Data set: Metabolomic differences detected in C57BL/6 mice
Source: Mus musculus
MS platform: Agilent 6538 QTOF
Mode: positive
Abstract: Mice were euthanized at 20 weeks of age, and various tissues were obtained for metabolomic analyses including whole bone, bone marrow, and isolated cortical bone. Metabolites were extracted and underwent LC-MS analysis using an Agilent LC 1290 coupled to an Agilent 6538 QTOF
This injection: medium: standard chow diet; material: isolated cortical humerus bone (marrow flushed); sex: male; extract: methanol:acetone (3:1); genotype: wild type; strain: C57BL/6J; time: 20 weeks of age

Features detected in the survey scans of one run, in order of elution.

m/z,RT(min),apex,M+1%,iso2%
1073.108,4.09,2.5e3,-,-
1377.027,4.09,2.5e3,-,-
1122.981,4.09,2.3e3,-,-
1392.988,4.09,2.1e3,-,-
453.957,4.09,2.0e3,-,-
1311.939,4.09,1.7e3,-,-
1023.095,4.11,8.8e3,-,-
1045.072,4.11,8.5e3,-,-
870.962,4.11,7.6e3,35,57
1067.055,4.11,7.4e3,-,-
244.089,4.11,7.4e3,-,-
626.072,4.11,7.2e3,-,-
459.964,4.11,6.2e3,-,-
547.019,4.11,5.0e3,-,-
958.020,4.11,4.3e3,-,-
1085.029,4.11,4.0e3,-,-
1047.074,4.11,3.8e3,-,-
1063.049,4.11,3.4e3,-,-
1245.999,4.11,3.4e3,-,-
584.974,4.11,3.3e3,-,-
1172.080,4.11,3.2e3,-,-
1128.991,4.11,3.1e3,-,-
862.989,4.11,3.1e3,-,-
1267.983,4.11,3.0e3,-,-
827.001,4.11,2.8e3,-,-
458.965,4.11,2.7e3,-,-
973.992,4.11,2.7e3,-,-
230.155,4.11,2.4e3,-,-
715.994,4.11,2.4e3,-,-
819.387,4.11,2.1e3,-,-
1158.945,4.11,1.7e3,-,-
839.016,4.14,1.2e4,24,38
310.971,4.14,1.2e4,-,-
567.004,4.14,1.1e4,-,-
692.021,4.14,1.1e4,20,-
551.077,4.14,4.3e3,-,-
1001.984,4.14,4.2e3,-,-
475.935,4.14,3.1e3,-,-
1111.061,4.14,3.1e3,-,-
619.130,4.14,3.1e3,-,-
622.926,4.14,2.9e3,-,-
147.087,4.14,2.9e3,-,-
442.991,4.14,2.8e3,-,-
1289.963,4.14,2.2e3,-,-
1003.979,4.14,2.1e3,-,-
1155.025,4.14,2.0e3,-,-
1180.926,4.14,1.8e3,-,-
910.915,4.14,1.8e3,-,-
997.969,4.14,1.8e3,-,-
1188.928,4.14,1.8e3,-,-
1202.906,4.14,1.8e3,-,-
908.915,4.16,4.1e3,-,-
698.073,4.16,3.9e3,-,-
894.940,4.16,3.3e3,-,-
652.406,4.16,3.3e3,-,-
783.902,4.16,3.2e3,-,-
674.865,4.16,2.8e3,-,-
893.945,4.16,2.2e3,-,-
858.984,4.16,2.1e3,-,-
296.990,4.16,2.1e3,-,-
1033.940,4.16,1.6e3,-,-
725.349,4.18,5.6e3,-,-
741.322,4.18,5.6e3,-,-
747.946,4.18,2.0e3,-,-
192.010,4.20,6.8e3,-,-
186.960,4.20,5.5e3,-,-
495.231,4.20,4.6e3,-,-
1010.839,4.20,3.8e3,-,-
392.902,4.20,3.7e3,-,-
865.840,4.20,2.7e3,-,-
599.259,4.20,2.6e3,-,-
595.043,4.20,2.4e3,-,-
718.845,4.20,2.4e3,-,-
397.139,4.20,2.2e3,-,-
583.285,4.20,2.1e3,-,-
611.839,4.20,1.8e3,-,-
1159.829,4.20,1.8e3,-,-
1248.866,4.20,1.8e3,-,-
364.901,4.23,9.5e3,-,-
390.906,4.23,7.6e3,-,-
648.343,4.23,7.4e3,66,-
632.370,4.23,7.3e3,53,-
700.869,4.23,5.8e3,-,-
406.881,4.23,5.7e3,-,-
1012.832,4.23,3.1e3,-,-
863.841,4.23,2.8e3,-,-
114.891,4.23,2.8e3,-,-
569.848,4.23,2.7e3,-,-
176.141,4.23,2.7e3,-,-
758.828,4.23,2.6e3,-,-
231.164,4.23,2.6e3,-,-
907.823,4.23,2.6e3,-,-
323.033,4.23,2.5e3,-,-
1257.719,4.23,2.4e3,-,-
511.209,4.23,2.2e3,-,-
1232.890,4.23,2.0e3,-,-
595.858,4.23,1.8e3,-,-
1028.808,4.23,1.8e3,-,-
571.851,4.23,1.7e3,-,-
640.354,4.25,1.2e4,75,-
